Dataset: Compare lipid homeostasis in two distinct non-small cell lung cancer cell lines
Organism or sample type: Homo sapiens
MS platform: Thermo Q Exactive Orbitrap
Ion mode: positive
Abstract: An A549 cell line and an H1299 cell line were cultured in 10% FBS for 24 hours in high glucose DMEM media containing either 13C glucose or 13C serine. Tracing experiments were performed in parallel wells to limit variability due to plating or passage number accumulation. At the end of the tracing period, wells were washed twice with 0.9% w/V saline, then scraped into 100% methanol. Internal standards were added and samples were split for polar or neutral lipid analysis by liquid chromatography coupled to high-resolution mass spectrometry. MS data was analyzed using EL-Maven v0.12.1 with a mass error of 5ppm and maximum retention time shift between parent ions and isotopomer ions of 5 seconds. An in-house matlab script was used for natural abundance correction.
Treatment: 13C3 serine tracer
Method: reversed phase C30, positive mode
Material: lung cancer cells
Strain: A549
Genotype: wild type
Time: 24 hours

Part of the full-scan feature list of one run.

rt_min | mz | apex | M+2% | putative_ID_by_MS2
27.18 | 963.9065 | 5.7e6 | - |
27.18 | 763.6738 | 9.7e5 | - |
27.28 | 936.8950 | 1.8e6 | 27 |
27.87 | 1016.9594 | 1.1e6 | - |
27.94 | 1018.9712 | 1.0e6 | 32 |
27.96 | 990.9424 | 3.2e6 | 33 | TG 60:1, C63H120O6 [M+NH4]+
28.07 | 964.9100 | 3.7e6 | - |
28.20 | 657.5929 | 2.5e7 | - | C42H77N2O3+
28.20 | 683.6564 | 1.3e7 | - |
28.20 | 669.6292 | 7.2e6 | - |
28.20 | 713.6546 | 6.9e6 | - | C46H85N2O3+
28.20 | 637.6240 | 5.2e6 | - | C40H81N2O3+
28.20 | 668.6161 | 4.6e6 | - |
28.20 | 686.6518 | 3.5e6 | - |
28.20 | 718.6171 | 3.5e6 | - |
28.20 | 649.6605 | 2.4e6 | - |
28.20 | 986.8843 | 2.2e6 | - |
28.20 | 663.6400 | 2.1e6 | - |
28.20 | 641.5979 | 2.1e6 | - | C42H77N2O2+
28.20 | 947.9117 | 1.6e6 | - |
28.20 | 940.8513 | 1.2e6 | - |
28.20 | 1267.1347 | 1.2e6 | - |
28.20 | 625.5889 | 1.0e6 | - |
28.40 | 702.6449 | 5.1e6 | - |
28.54 | 702.6447 | 5.1e6 | - |
28.72 | 1018.9740 | 1.1e6 | - |
28.78 | 702.6447 | 4.8e6 | - |
28.85 | 992.9577 | 1.4e6 | 26 |
28.92 | 329.1591 | 1.0e6 | - |
29.02 | 702.6443 | 5.0e6 | - |
29.41 | 642.6015 | 9.6e5 | - |
30.11 | 419.3153 | 5.7e6 | - | C26H43O4+
30.11 | 665.5962 | 5.1e6 | - |
30.11 | 338.3413 | 2.5e6 | - | C22H44NO+
30.11 | 384.3257 | 2.2e6 | - |
30.11 | 705.6331 | 1.2e6 | - |
30.11 | 664.4568 | 1.0e6 | - |
30.11 | 875.6794 | 9.5e5 | - |
30.16 | 701.6188 | 2.6e8 | 14 |
30.16 | 685.6239 | 1.6e8 | 12 | C44H81N2O3+
30.16 | 681.6507 | 1.2e8 | - | C42H85N2O4+
30.16 | 665.6555 | 4.0e7 | - | C42H85N2O3+
30.16 | 983.8750 | 3.4e7 | 25 |
30.16 | 683.6093 | 1.3e7 | - |
30.16 | 658.5965 | 1.2e7 | - |
30.16 | 967.8800 | 8.5e6 | 25 |
30.16 | 717.6137 | 7.3e6 | - |
30.16 | 745.6572 | 5.9e6 | - |
30.16 | 699.6038 | 5.8e6 | - |
30.16 | 729.6496 | 5.8e6 | - |
30.16 | 759.6731 | 3.6e6 | - |
30.16 | 717.6679 | 3.1e6 | - |
30.16 | 742.6822 | 2.9e6 | - |
30.16 | 743.6809 | 2.6e6 | - |
30.16 | 638.6273 | 2.4e6 | - |
30.16 | 512.3006 | 2.3e6 | - | C30H42NO6+
30.16 | 693.6863 | 1.9e6 | - |
30.16 | 725.6878 | 1.8e6 | - |
30.16 | 546.2848 | 1.6e6 | - |
30.16 | 1266.1314 | 1.4e6 | - |
30.16 | 366.3727 | 1.4e6 | - |
30.16 | 758.6769 | 1.3e6 | - |
30.16 | 679.6355 | 1.3e6 | - |
30.16 | 664.6437 | 1.1e6 | - |
30.16 | 719.6218 | 1.1e6 | - |
30.16 | 438.2272 | 1.1e6 | - |
30.16 | 671.6364 | 1.1e6 | - |
30.16 | 400.3207 | 1.1e6 | - |
30.16 | 699.6402 | 9.4e5 | - |
30.18 | 1042.9479 | 1.0e6 | - |
30.45 | 497.4675 | 1.4e6 | - |
30.60 | 760.6931 | 1.0e7 | - |
30.66 | 259.1538 | 1.1e6 | - |
30.84 | 231.0932 | 9.4e5 | - |
30.87 | 667.6129 | 9.6e6 | - |
30.87 | 744.6976 | 8.1e6 | - |
30.87 | 704.6292 | 6.9e6 | - |
30.87 | 667.6610 | 3.9e6 | - |
30.87 | 670.6328 | 3.6e6 | - |
30.87 | 659.5999 | 2.8e6 | - |
30.87 | 666.5995 | 2.5e6 | - |
30.87 | 239.2480 | 2.3e6 | - |
30.87 | 650.6639 | 1.0e6 | - |
30.91 | 745.7006 | 4.3e6 | - |
30.91 | 209.2011 | 1.8e6 | - |
30.91 | 739.7035 | 1.5e6 | - |
30.91 | 709.6808 | 1.4e6 | - |
30.91 | 371.3153 | 1.3e6 | - |
31.01 | 762.7009 | 1.4e6 | - |
31.09 | 702.6450 | 4.8e6 | - |
31.16 | 403.2323 | 2.4e6 | - |
31.25 | 663.4536 | 1.8e6 | - |
31.43 | 702.6448 | 4.8e6 | - |
31.57 | 370.2009 | 2.6e6 | - | C22H28NO4+
31.94 | 361.2217 | 3.5e6 | - | Tributyl citrate, C18H32O7 [M+H]+
32.42 | 420.3185 | 1.8e6 | - |
32.49 | 639.5813 | 1.6e6 | - |
32.52 | 237.0828 | 2.1e7 | - |
32.53 | 702.6448 | 5.2e6 | - |
32.76 | 255.2428 | 1.3e6 | - | C15H31N2O+
32.80 | 391.2839 | 1.3e6 | - |
32.84 | 253.0777 | 1.7e6 | - |
32.88 | 238.0861 | 2.2e6 | - |
33.00 | 702.6443 | 4.8e6 | - |
33.03 | 271.2199 | 1.3e6 | - | C15H31N2S+
33.44 | 383.2037 | 1.0e6 | - |
34.02 | 723.6010 | 2.3e7 | 13 |
34.02 | 739.5725 | 8.2e6 | 16 |
34.02 | 707.6054 | 6.3e6 | 11 |
34.02 | 1005.8569 | 2.0e6 | 27 |
34.02 | 226.9513 | 1.3e6 | - |
34.02 | 679.5752 | 1.1e6 | - |
34.05 | 702.6479 | 7.3e6 | - |
34.05 | 774.7079 | 3.9e6 | 16 |
34.38 | 726.7108 | 1.2e6 | - |
34.61 | 448.2902 | 3.3e6 | - |
34.61 | 744.6618 | 1.3e6 | - |
34.90 | 701.6191 | 3.4e6 | 15 |
34.90 | 681.6509 | 2.7e6 | - |
34.90 | 685.6241 | 1.1e6 | 13 |
